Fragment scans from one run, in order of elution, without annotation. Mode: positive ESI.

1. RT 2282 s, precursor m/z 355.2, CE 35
131.9 / 47
145.0 / 2
175.8 / 100
187.1 / 3
193.0 / 4
203.0 / 4
239.3 / 3
267.0 / 4
294.1 / 4
313.9 / 11
319.1 / 4
331.7 / 3
336.5 / 2
337.5 / 69
338.4 / 3
340.8 / 2

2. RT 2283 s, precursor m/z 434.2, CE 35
107.0 / 6
149.0 / 3
209.1 / 15
215.9 / 3
226.2 / 10
227.1 / 24
248.3 / 7
254.4 / 65
255.1 / 3
260.0 / 3
262.4 / 4
266.2 / 7
267.5 / 21
268.5 / 100
272.6 / 3
298.9 / 4
303.3 / 8
310.8 / 2
313.8 / 3
334.4 / 3
353.1 / 14
361.8 / 5
371.0 / 8
373.4 / 9
379.4 / 4
388.4 / 10
389.3 / 13
398.1 / 4
400.7 / 4
403.7 / 4
415.3 / 5
416.1 / 33
417.0 / 13
420.3 / 5
425.0 / 18
425.7 / 3

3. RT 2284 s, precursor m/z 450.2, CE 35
137.9 / 57
146.8 / 44
168.1 / 31
180.8 / 25
198.0 / 39
217.0 / 34
219.0 / 45
223.2 / 44
225.0 / 61
227.1 / 24
229.1 / 61
236.6 / 24
243.0 / 55
253.0 / 85
256.9 / 100
273.5 / 23
283.1 / 76
293.2 / 41
303.2 / 48
311.2 / 83
317.4 / 33
333.2 / 24
343.1 / 41
345.3 / 30
350.9 / 26
352.2 / 24
369.1 / 82
380.3 / 31
382.9 / 25
387.2 / 76
404.5 / 46
405.2 / 60
414.0 / 30
432.2 / 94
434.7 / 41
435.4 / 59

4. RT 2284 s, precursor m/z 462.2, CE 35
184.8 / 49
197.3 / 15
211.3 / 13
219.0 / 13
220.9 / 23
237.2 / 27
255.1 / 20
262.2 / 48
269.1 / 42
275.2 / 22
310.3 / 19
311.5 / 24
314.1 / 81
315.4 / 10
318.1 / 12
319.0 / 10
320.0 / 10
331.3 / 100
332.2 / 52
335.2 / 66
336.1 / 10
347.3 / 36
359.2 / 16
380.2 / 23
391.5 / 15
401.1 / 10
402.0 / 39
416.9 / 24
418.4 / 19
429.1 / 40
434.3 / 19
444.1 / 53
445.0 / 21
448.4 / 24

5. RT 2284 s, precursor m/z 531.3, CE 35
162.0 / 16
162.9 / 6
168.2 / 9
179.1 / 53
179.9 / 9
247.1 / 15
259.2 / 25
271.2 / 19
298.1 / 10
304.3 / 19
305.1 / 20
308.0 / 9
309.1 / 23
315.6 / 7
333.2 / 30
351.2 / 61
366.9 / 23
368.0 / 9
369.2 / 52
384.1 / 21
390.3 / 10
400.3 / 13
402.2 / 36
413.3 / 7
456.0 / 27
472.6 / 50
474.7 / 15
487.6 / 23
496.3 / 16
499.7 / 7
501.1 / 9
504.2 / 20
506.6 / 12
507.9 / 26
513.1 / 100
514.3 / 20

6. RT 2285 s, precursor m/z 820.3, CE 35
269.1 / 5
308.9 / 3
332.1 / 2
349.3 / 5
350.2 / 3
367.1 / 27
368.2 / 24
403.1 / 3
421.1 / 3
496.3 / 68
497.1 / 100
804.1 / 5
811.1 / 6

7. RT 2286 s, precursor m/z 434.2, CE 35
106.9 / 6
190.9 / 2
209.1 / 8
226.6 / 8
227.3 / 20
253.8 / 6
254.6 / 50
264.7 / 3
267.5 / 18
268.7 / 100
272.1 / 2
353.2 / 3
371.1 / 4
372.1 / 3
388.4 / 3
389.3 / 5
415.2 / 6
416.2 / 19
420.4 / 2

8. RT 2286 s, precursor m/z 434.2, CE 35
106.8 / 22
130.9 / 16
163.0 / 9
209.0 / 39
210.0 / 13
227.0 / 56
254.5 / 64
255.5 / 60
265.6 / 7
267.7 / 26
268.6 / 96
269.7 / 100
270.8 / 6
273.1 / 15
288.9 / 12
299.1 / 11
303.3 / 8
307.1 / 11
313.3 / 6
315.2 / 11
315.9 / 10
333.2 / 12
345.3 / 8
354.1 / 14
369.2 / 9
371.1 / 6
373.0 / 8
389.3 / 70
390.4 / 14
394.3 / 6
399.0 / 34
403.1 / 9
416.4 / 7
417.1 / 53
417.7 / 16
426.1 / 14

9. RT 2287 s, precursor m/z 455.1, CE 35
187.0 / 2
201.0 / 5
245.1 / 3
275.2 / 42
293.4 / 4
317.1 / 2
323.1 / 100
324.3 / 5
325.1 / 5
326.3 / 8
327.6 / 2
333.2 / 86
334.2 / 4
349.1 / 9
350.8 / 4
365.5 / 3
373.8 / 5
395.3 / 27
436.1 / 2
437.3 / 14

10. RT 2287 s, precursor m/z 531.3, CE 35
178.9 / 10
233.0 / 9
241.2 / 10
247.0 / 42
269.2 / 14
281.4 / 20
294.9 / 13
304.7 / 24
309.1 / 26
321.4 / 18
327.3 / 30
333.0 / 24
342.3 / 41
346.1 / 22
350.6 / 13
351.2 / 13
369.1 / 100
383.3 / 20
384.3 / 21
385.1 / 12
400.8 / 25
402.1 / 23
429.9 / 17
442.5 / 15
453.7 / 19
459.0 / 13
469.1 / 13
471.1 / 9
487.3 / 9
495.0 / 9
497.1 / 9
503.7 / 10
513.1 / 69
517.3 / 15
519.7 / 19
522.8 / 14

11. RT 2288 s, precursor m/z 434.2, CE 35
107.0 / 14
209.1 / 8
227.1 / 17
239.2 / 3
253.4 / 8
254.6 / 98
260.0 / 3
266.0 / 3
266.9 / 10
268.0 / 63
268.8 / 100
271.9 / 3
311.0 / 2
328.1 / 3
344.1 / 3
353.0 / 5
385.6 / 3
415.3 / 7
416.2 / 22
417.0 / 3
424.4 / 3

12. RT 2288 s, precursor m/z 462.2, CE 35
150.1 / 18
191.0 / 10
193.2 / 16
226.9 / 51
239.3 / 31
254.9 / 33
266.4 / 44
268.5 / 15
269.2 / 18
300.2 / 25
314.0 / 46
330.1 / 12
331.1 / 72
331.8 / 13
333.1 / 19
335.3 / 60
337.3 / 31
344.1 / 34
363.3 / 11
369.2 / 28
380.2 / 72
399.3 / 25
415.6 / 39
416.8 / 17
418.1 / 76
433.2 / 61
434.2 / 38
444.2 / 100

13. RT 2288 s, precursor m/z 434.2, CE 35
106.9 / 15
129.0 / 9
145.1 / 21
162.9 / 15
188.0 / 19
193.9 / 6
209.1 / 29
210.2 / 8
227.0 / 34
228.1 / 22
254.6 / 79
255.5 / 52
268.1 / 55
268.8 / 100
269.6 / 62
270.9 / 23
273.1 / 19
288.7 / 20
289.3 / 9
303.2 / 19
307.1 / 19
315.0 / 10
315.7 / 17
320.4 / 10
329.2 / 17
334.3 / 11
353.1 / 8
372.0 / 8
389.0 / 19
390.1 / 13
392.3 / 9
398.1 / 9
399.2 / 9
416.4 / 33
417.4 / 84
424.0 / 8

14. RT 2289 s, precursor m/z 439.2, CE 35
171.0 / 46
184.9 / 20
291.2 / 3
293.0 / 5
309.1 / 100
333.1 / 34
377.2 / 42

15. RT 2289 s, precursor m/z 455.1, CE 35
169.0 / 3
187.1 / 4
213.0 / 4
216.2 / 2
245.0 / 6
273.0 / 5
275.1 / 41
281.1 / 3
297.5 / 3
299.7 / 3
306.3 / 3
307.0 / 5
317.2 / 2
318.1 / 3
323.1 / 100
325.1 / 10
326.2 / 4
333.1 / 84
333.9 / 6
335.3 / 4
349.1 / 26
365.3 / 3
381.4 / 4
383.6 / 3
395.3 / 26
396.3 / 3
400.2 / 2
409.1 / 7
436.4 / 3
437.4 / 10
438.3 / 2
446.7 / 4

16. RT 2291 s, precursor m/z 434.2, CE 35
129.0 / 9
144.8 / 10
162.7 / 11
173.1 / 10
188.0 / 6
209.0 / 13
210.2 / 6
213.0 / 7
220.9 / 6
226.7 / 7
229.0 / 6
253.7 / 7
255.0 / 30
255.8 / 21
268.4 / 87
269.5 / 72
270.9 / 10
273.1 / 29
289.0 / 16
303.2 / 11
304.3 / 7
306.9 / 27
315.1 / 16
316.1 / 8
320.5 / 16
328.8 / 10
334.9 / 6
336.5 / 6
353.3 / 8
373.4 / 6
389.2 / 23
399.1 / 8
406.8 / 7
412.8 / 14
417.2 / 100
419.7 / 12

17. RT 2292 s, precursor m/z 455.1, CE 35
144.9 / 3
163.0 / 8
186.9 / 38
200.9 / 31
219.1 / 3
230.7 / 3
259.1 / 2
273.1 / 4
275.1 / 25
276.3 / 3
292.9 / 3
298.0 / 4
306.0 / 3
306.9 / 20
323.2 / 94
325.0 / 37
333.1 / 95
334.1 / 5
335.3 / 7
347.3 / 7
349.2 / 100
357.9 / 3
365.2 / 14
375.5 / 8
395.3 / 49
397.9 / 8
402.2 / 3
409.0 / 3
412.3 / 6
419.5 / 8
429.2 / 8
436.3 / 6
437.3 / 24

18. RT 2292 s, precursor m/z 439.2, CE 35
171.0 / 41
185.0 / 14
291.1 / 4
293.1 / 3
309.1 / 100
333.1 / 35
377.3 / 38
421.1 / 2

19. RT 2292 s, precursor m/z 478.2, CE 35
148.0 / 16
209.1 / 8
235.2 / 38
271.2 / 21
282.5 / 24
307.1 / 16
316.2 / 84
340.4 / 53
348.3 / 22
351.0 / 27
375.6 / 41
379.2 / 10
397.0 / 24
417.5 / 33
434.1 / 55
441.0 / 31
447.3 / 9
459.9 / 100
469.8 / 36

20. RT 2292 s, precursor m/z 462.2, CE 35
146.1 / 9
169.0 / 8
176.2 / 12
202.1 / 15
207.2 / 7
263.1 / 33
287.4 / 12
297.1 / 14
299.2 / 7
301.2 / 100
308.2 / 41
314.0 / 14
315.2 / 25
328.7 / 5
331.0 / 30
335.4 / 40
336.0 / 11
342.0 / 17
397.6 / 32
409.1 / 7
416.2 / 14
417.0 / 7
418.3 / 10
427.3 / 10
445.2 / 69
446.3 / 14
453.9 / 6

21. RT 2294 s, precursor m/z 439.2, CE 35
170.9 / 45
184.9 / 17
291.0 / 3
293.2 / 3
309.1 / 100
333.1 / 36
377.1 / 38

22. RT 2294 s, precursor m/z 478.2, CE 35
146.7 / 7
164.7 / 8
183.3 / 7
197.0 / 16
219.0 / 11
229.2 / 13
258.9 / 17
268.4 / 5
270.6 / 8
271.3 / 33
303.8 / 20
309.0 / 8
331.0 / 38
349.3 / 14
356.9 / 16
416.3 / 20
420.0 / 37
432.5 / 9
433.2 / 19
434.5 / 11
442.5 / 5
460.1 / 100

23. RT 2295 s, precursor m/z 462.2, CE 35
172.4 / 36
227.0 / 22
236.9 / 18
249.1 / 52
263.0 / 24
265.2 / 58
275.2 / 28
277.2 / 28
301.1 / 22
311.2 / 46
313.0 / 12
314.1 / 11
316.2 / 42
330.4 / 19
331.3 / 63
332.3 / 30
340.1 / 27
357.1 / 22
374.5 / 100
383.2 / 85
386.3 / 39
402.5 / 24
419.3 / 12
427.3 / 38
432.9 / 38
435.0 / 39
445.8 / 83

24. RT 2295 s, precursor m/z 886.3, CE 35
322.3 / 52
383.0 / 27
397.2 / 38
467.2 / 36
470.2 / 50
545.8 / 36
559.8 / 38
576.2 / 40
579.9 / 21
617.1 / 28
641.3 / 27
656.2 / 26
658.6 / 61
739.5 / 59
772.6 / 25
805.0 / 76
850.8 / 9
853.3 / 52
857.6 / 100
868.2 / 29

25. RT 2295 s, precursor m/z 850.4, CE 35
381.1 / 34
398.2 / 25
516.1 / 18
543.6 / 11
595.9 / 51
601.8 / 14
677.1 / 30
703.1 / 23
766.4 / 26
778.0 / 48
781.1 / 53
805.1 / 83
818.1 / 20
822.4 / 100
850.0 / 75

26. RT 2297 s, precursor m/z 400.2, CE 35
127.0 / 2
144.9 / 6
162.9 / 21
199.0 / 2
216.9 / 4
220.8 / 4
240.9 / 4
250.3 / 7
250.9 / 52
258.9 / 41
276.8 / 11
294.9 / 100
346.8 / 5
381.4 / 3
382.3 / 10
382.9 / 9

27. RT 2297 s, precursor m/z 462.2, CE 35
177.1 / 25
251.0 / 27
269.7 / 20
283.2 / 30
298.9 / 21
312.8 / 26
314.6 / 55
315.3 / 16
316.0 / 15
329.4 / 32
334.4 / 16
336.9 / 10
338.8 / 10
348.5 / 60
405.9 / 10
415.0 / 31
417.3 / 19
419.3 / 65
431.2 / 21
445.1 / 100
448.1 / 29

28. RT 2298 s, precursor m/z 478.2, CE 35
162.2 / 15
165.1 / 22
199.0 / 27
210.3 / 24
235.4 / 33
277.1 / 41
284.0 / 18
292.8 / 10
303.1 / 20
315.1 / 31
316.2 / 31
323.4 / 8
341.1 / 35
347.3 / 14
353.9 / 14
360.8 / 26
371.3 / 15
374.3 / 16
382.2 / 11
387.2 / 10
433.0 / 7
460.3 / 100

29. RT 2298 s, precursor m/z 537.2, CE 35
183.8 / 2
199.0 / 6
202.8 / 3
210.9 / 2
213.2 / 4
214.9 / 4
216.8 / 13
222.9 / 4
239.0 / 5
241.3 / 4
253.9 / 3
256.1 / 3
267.1 / 100
295.1 / 7
300.8 / 5
306.7 / 4
320.2 / 3
360.5 / 6
373.3 / 8
374.7 / 10
375.3 / 27
381.3 / 3
382.1 / 5
408.1 / 4
415.9 / 2
420.3 / 3
426.9 / 2
429.1 / 55
435.2 / 7
446.6 / 11
490.9 / 7
519.1 / 20

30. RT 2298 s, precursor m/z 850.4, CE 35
434.2 / 15
435.1 / 40
546.5 / 12
558.0 / 32
580.9 / 41
649.5 / 39
688.2 / 67
702.9 / 54
704.0 / 12
724.9 / 53
746.3 / 83
778.1 / 65
810.0 / 100
832.3 / 87
833.4 / 33

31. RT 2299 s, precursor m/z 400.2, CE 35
126.9 / 3
144.9 / 9
162.8 / 19
185.1 / 2
216.9 / 6
220.9 / 3
240.8 / 3
250.3 / 10
250.9 / 44
258.8 / 42
276.3 / 3
277.0 / 6
294.3 / 10
295.0 / 100
346.8 / 4
382.7 / 23

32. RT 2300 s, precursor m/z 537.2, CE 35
160.2 / 3
162.7 / 4
199.2 / 6
216.6 / 3
228.9 / 3
243.2 / 2
249.2 / 3
253.4 / 3
258.9 / 5
267.0 / 100
277.1 / 7
295.2 / 8
375.0 / 24
381.3 / 3
413.0 / 3
423.1 / 6
429.0 / 58
430.5 / 3
440.6 / 4
447.0 / 4
463.4 / 13
465.5 / 9
492.2 / 4
519.0 / 11

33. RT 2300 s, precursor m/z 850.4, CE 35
434.2 / 42
510.0 / 31
540.8 / 17
584.4 / 46
595.0 / 35
596.0 / 27
641.4 / 16
685.2 / 31
701.5 / 8
703.1 / 30
711.5 / 22
805.4 / 32
818.2 / 35
831.7 / 100

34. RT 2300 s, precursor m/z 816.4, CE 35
317.5 / 19
383.3 / 8
401.4 / 45
407.2 / 12
411.3 / 11
470.8 / 18
554.3 / 23
606.2 / 27
647.0 / 47
652.9 / 14
654.2 / 26
659.0 / 26
736.2 / 19
784.1 / 31
798.4 / 47
799.8 / 100

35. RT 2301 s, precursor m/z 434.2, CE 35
128.8 / 11
175.2 / 8
176.0 / 7
209.1 / 7
228.0 / 7
254.4 / 8
255.5 / 23
256.6 / 19
265.4 / 14
268.6 / 34
270.0 / 51
272.4 / 8
274.0 / 27
274.6 / 7
288.0 / 85
289.0 / 22
299.5 / 10
303.9 / 15
308.0 / 14
315.9 / 11
346.4 / 11
347.1 / 8
348.0 / 100
355.1 / 11
359.7 / 10
373.4 / 9
376.0 / 41
377.1 / 10
382.9 / 15
387.6 / 13
390.5 / 18
391.2 / 94
400.1 / 11
418.1 / 25
419.3 / 13
425.2 / 11

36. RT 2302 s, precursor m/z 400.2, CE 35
126.9 / 5
144.9 / 9
162.9 / 20
216.8 / 4
220.8 / 3
223.0 / 3
241.0 / 7
250.8 / 57
258.9 / 44
268.0 / 3
276.8 / 9
294.9 / 100
346.6 / 8
382.8 / 23

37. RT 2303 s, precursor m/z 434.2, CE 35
149.1 / 6
185.9 / 12
200.1 / 11
211.1 / 12
224.9 / 6
229.0 / 13
255.5 / 24
256.6 / 22
268.9 / 8
270.1 / 40
270.9 / 8
272.3 / 11
274.0 / 14
288.0 / 63
294.9 / 10
299.9 / 12
302.0 / 7
307.9 / 7
318.0 / 13
319.1 / 8
330.1 / 8
348.0 / 83
354.9 / 9
370.2 / 6
372.1 / 10
375.7 / 25
377.0 / 31
378.2 / 10
387.4 / 16
391.0 / 100
400.2 / 16
401.4 / 10
405.3 / 13
417.2 / 11
418.2 / 37
419.3 / 19

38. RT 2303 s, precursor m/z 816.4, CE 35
272.2 / 25
375.2 / 7
451.3 / 32
461.2 / 31
493.4 / 7
498.0 / 11
567.1 / 15
571.3 / 7
573.3 / 14
641.2 / 6
654.4 / 13
687.4 / 20
711.3 / 10
729.2 / 34
766.3 / 19
781.1 / 37
784.1 / 33
798.3 / 100

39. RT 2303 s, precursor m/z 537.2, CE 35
173.1 / 6
186.5 / 9
197.1 / 3
210.8 / 4
213.3 / 4
217.0 / 4
223.1 / 7
225.1 / 7
235.0 / 14
266.9 / 100
267.9 / 5
270.9 / 10
300.9 / 7
303.0 / 7
306.8 / 9
323.3 / 8
352.0 / 8
372.5 / 9
374.3 / 32
375.2 / 46
396.7 / 9
405.3 / 6
411.2 / 4
416.4 / 4
429.0 / 23
430.9 / 13
464.3 / 22
474.2 / 13
475.6 / 4
485.3 / 3
491.2 / 4
492.9 / 7
502.0 / 13
519.2 / 35
521.1 / 13
528.3 / 7

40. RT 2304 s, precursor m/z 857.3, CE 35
394.1 / 28
426.8 / 47
441.0 / 100
442.0 / 20
526.9 / 16
595.6 / 88
603.1 / 36
639.6 / 60
674.1 / 45
683.4 / 10
742.3 / 28
785.1 / 27
834.5 / 28
839.4 / 93
846.9 / 88

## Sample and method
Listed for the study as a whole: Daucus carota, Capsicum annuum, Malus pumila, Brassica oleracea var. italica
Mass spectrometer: LTQ-FT (Thermo Fisher Scientific)
Run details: tissue: fruit; isolate: KDRI2022_SE62_KP014; organism: Cucurbita maxima
Title: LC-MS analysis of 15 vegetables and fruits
